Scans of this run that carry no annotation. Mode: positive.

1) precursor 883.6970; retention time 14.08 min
peak_mz = [200.953, 226.952, 530.431, 771.673, 772.671, 881.705, 883.702]
I = [3, 1, 1, 3, 1, 41, 100]

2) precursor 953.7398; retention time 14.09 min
peak_mz = [158.966, 179.001, 193.055, 200.952, 226.956, 297.298, 298.302, 311.313, 312.316, 329.320, 381.390, 431.283, 445.336, 529.427, 698.611, 949.826, 950.821, 953.744]
I = [1, 1, 2, 2, 2, 3, 2, 1, 1, 1, 2, 1, 2, 2, 2, 1, 1, 100]

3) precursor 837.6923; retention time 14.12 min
peak_mz = [200.952, 207.034, 221.086, 226.954, 281.052, 355.070, 357.068, 783.689, 784.694, 785.691, 786.687, 787.705, 837.697]
I = [4, 2, 5, 4, 4, 4, 3, 26, 20, 13, 10, 3, 100]

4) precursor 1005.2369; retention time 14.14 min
peak_mz = [267.000, 281.051, 283.049, 341.019, 342.018, 343.016, 355.069, 356.070, 357.068, 358.066, 429.090, 430.089, 431.086, 1001.725, 1002.727, 1003.243, 1003.711, 1005.244]
I = [8, 13, 11, 19, 8, 12, 29, 25, 21, 7, 7, 10, 9, 9, 7, 100, 22, 81]

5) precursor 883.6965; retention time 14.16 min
peak_mz = [158.967, 183.014, 200.954, 226.953, 478.882, 771.665, 772.671, 773.671, 783.685, 881.704, 883.702]
I = [1, 1, 2, 3, 1, 2, 1, 2, 4, 43, 100]

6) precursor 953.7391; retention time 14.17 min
peak_mz = [179.001, 193.018, 193.054, 200.953, 226.953, 267.033, 297.298, 311.312, 312.319, 351.130, 431.285, 529.426, 530.430, 547.441, 950.826, 951.729, 953.745]
I = [2, 1, 1, 1, 4, 1, 5, 5, 2, 1, 1, 2, 3, 1, 1, 1, 100]

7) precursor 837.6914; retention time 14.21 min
peak_mz = [200.953, 226.951, 281.052, 355.072, 356.077, 357.066, 783.688, 784.693, 785.692, 786.691, 787.692, 837.697]
I = [2, 3, 2, 3, 2, 2, 20, 14, 15, 6, 2, 100]

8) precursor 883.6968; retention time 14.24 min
peak_mz = [158.966, 226.951, 478.886, 519.383, 520.392, 771.677, 772.676, 783.688, 881.704, 883.702]
I = [2, 4, 1, 2, 1, 2, 1, 2, 44, 100]

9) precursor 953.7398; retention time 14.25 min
peak_mz = [179.003, 193.017, 193.054, 200.953, 226.953, 267.038, 277.149, 297.298, 311.314, 315.305, 382.393, 445.333, 446.340, 529.428, 530.427, 697.619, 951.861, 953.745]
I = [1, 1, 1, 1, 2, 1, 2, 4, 3, 1, 1, 1, 2, 2, 2, 1, 1, 100]

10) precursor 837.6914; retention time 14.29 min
peak_mz = [179.003, 200.955, 226.950, 355.072, 494.865, 783.688, 784.690, 785.691, 786.692, 837.698]
I = [4, 4, 4, 2, 2, 16, 14, 11, 5, 100]

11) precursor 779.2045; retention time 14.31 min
peak_mz = [147.067, 207.033, 221.086, 223.064, 266.999, 281.051, 282.052, 283.050, 341.017, 342.019, 343.015, 355.069, 356.071, 357.069, 371.101, 429.089, 777.230, 779.208]
I = [6, 8, 5, 6, 21, 22, 7, 7, 20, 11, 12, 53, 28, 17, 6, 5, 6, 100]

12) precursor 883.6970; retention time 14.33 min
peak_mz = [158.966, 200.951, 226.951, 446.336, 519.389, 521.383, 546.869, 771.676, 773.674, 783.686, 881.705, 882.022, 883.702]
I = [2, 2, 1, 2, 1, 1, 1, 2, 1, 3, 44, 2, 100]

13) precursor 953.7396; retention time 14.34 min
peak_mz = [158.965, 193.016, 193.054, 200.951, 226.952, 267.040, 297.298, 298.299, 311.314, 381.389, 445.334, 446.338, 519.306, 529.430, 547.437, 698.615, 950.827, 953.745]
I = [2, 1, 1, 2, 2, 1, 5, 1, 3, 1, 1, 1, 1, 2, 1, 1, 1, 100]

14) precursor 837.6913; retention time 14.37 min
peak_mz = [200.954, 783.688, 784.692, 785.691, 786.687, 787.684, 837.697]
I = [2, 20, 24, 14, 4, 2, 100]

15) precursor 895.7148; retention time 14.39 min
peak_mz = [158.965, 200.953, 226.953, 783.687, 784.693, 785.689, 786.690, 895.721]
I = [4, 5, 5, 16, 15, 12, 4, 100]

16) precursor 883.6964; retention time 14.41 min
peak_mz = [158.965, 200.952, 226.953, 277.149, 446.338, 519.384, 520.391, 546.865, 770.672, 771.674, 772.674, 783.688, 789.674, 881.704, 881.891, 883.701]
I = [2, 1, 1, 1, 1, 2, 2, 2, 2, 1, 3, 2, 1, 43, 1, 100]

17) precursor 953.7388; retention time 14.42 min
peak_mz = [179.002, 200.952, 226.953, 263.097, 267.037, 277.150, 297.297, 311.313, 329.321, 381.391, 432.285, 445.333, 446.343, 478.879, 529.430, 530.427, 950.820, 953.745]
I = [2, 1, 2, 1, 1, 2, 3, 3, 1, 1, 1, 1, 1, 1, 2, 2, 1, 100]

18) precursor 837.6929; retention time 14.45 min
peak_mz = [200.952, 226.954, 783.689, 784.691, 785.693, 786.698, 837.697]
I = [3, 3, 23, 26, 16, 6, 100]

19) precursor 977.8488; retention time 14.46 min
peak_mz = [200.953, 937.861, 938.865, 939.869, 940.863, 973.728, 974.717, 975.720, 977.853]
I = [2, 5, 5, 3, 2, 3, 2, 3, 100]

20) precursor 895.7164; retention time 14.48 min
peak_mz = [158.965, 216.940, 226.952, 783.691, 784.690, 785.689, 895.721]
I = [5, 3, 5, 13, 14, 5, 100]

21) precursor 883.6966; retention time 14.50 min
peak_mz = [200.952, 226.952, 277.146, 478.877, 519.386, 521.388, 529.431, 530.431, 546.863, 771.674, 783.687, 881.706, 883.702]
I = [3, 2, 1, 1, 1, 1, 2, 1, 1, 2, 2, 38, 100]

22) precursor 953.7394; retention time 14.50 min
peak_mz = [179.002, 193.054, 200.953, 226.954, 253.021, 267.036, 297.296, 298.299, 311.311, 445.334, 529.428, 530.428, 614.856, 697.614, 949.817, 950.822, 951.730, 953.745]
I = [2, 2, 2, 3, 1, 1, 5, 2, 2, 2, 2, 2, 1, 1, 1, 1, 1, 100]

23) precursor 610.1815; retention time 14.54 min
peak_mz = [147.068, 221.086, 222.086, 266.999, 267.999, 268.998, 281.051, 282.052, 285.010, 299.062, 326.966, 355.070, 356.070, 357.068, 400.984, 401.985, 402.982, 415.035]
I = [15, 46, 8, 66, 13, 9, 44, 11, 7, 7, 7, 100, 29, 17, 20, 8, 5, 8]

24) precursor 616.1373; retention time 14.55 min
peak_mz = [147.068, 221.086, 222.086, 223.083, 267.000, 267.999, 268.997, 281.052, 282.052, 283.049, 355.070, 356.070, 357.068, 358.069, 400.986, 401.984, 402.983, 616.140]
I = [3, 11, 4, 6, 12, 7, 8, 7, 5, 7, 11, 11, 14, 6, 3, 4, 4, 100]

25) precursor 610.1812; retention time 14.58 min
peak_mz = [147.068, 200.953, 221.085, 222.086, 267.000, 268.000, 268.997, 281.051, 282.052, 285.010, 299.062, 326.965, 355.070, 356.070, 357.068, 400.984, 401.985, 415.037]
I = [16, 7, 50, 10, 58, 17, 12, 46, 10, 9, 6, 9, 100, 31, 16, 22, 7, 8]

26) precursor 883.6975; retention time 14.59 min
peak_mz = [200.955, 226.952, 478.876, 519.388, 520.390, 537.390, 771.670, 772.672, 783.684, 881.705, 883.702]
I = [3, 2, 1, 1, 2, 1, 3, 1, 2, 51, 100]

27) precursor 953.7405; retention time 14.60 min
peak_mz = [179.004, 180.000, 226.953, 267.036, 277.149, 297.297, 311.313, 445.333, 529.428, 530.433, 531.438, 547.438, 601.488, 697.612, 698.619, 949.823, 950.824, 953.745]
I = [1, 2, 1, 2, 2, 2, 2, 2, 2, 2, 1, 1, 1, 1, 1, 1, 1, 100]

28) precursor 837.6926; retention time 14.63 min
peak_mz = [200.953, 783.690, 784.692, 785.691, 786.692, 837.698]
I = [2, 16, 23, 14, 7, 100]

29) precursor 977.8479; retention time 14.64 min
peak_mz = [158.967, 200.953, 937.865, 938.864, 939.866, 940.870, 973.706, 975.839, 977.855]
I = [3, 3, 4, 5, 4, 2, 2, 2, 100]

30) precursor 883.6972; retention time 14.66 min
peak_mz = [158.965, 200.954, 226.953, 268.107, 435.293, 519.391, 771.674, 783.687, 790.670, 881.706, 881.812, 883.702]
I = [1, 2, 2, 1, 1, 1, 2, 2, 1, 48, 2, 100]

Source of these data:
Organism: Streptomyces
Instrument: Bruker maXis ESI Quadrupole TOF
Preparation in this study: Strains grown on YPM agar up to 14 days; agar cores extracted with MeOH, SPE (Evolute ABN), C18 UPLC with water/MeOH 0.1% formic acid gradient, Bruker maXis Q-TOF positive ESI, m/z 150-1550.
Run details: extract: methanol, solid phase extraction; medium: YPM agar; material: agar culture extract
Keywords: Streptomyces, Insect-associated
Accession: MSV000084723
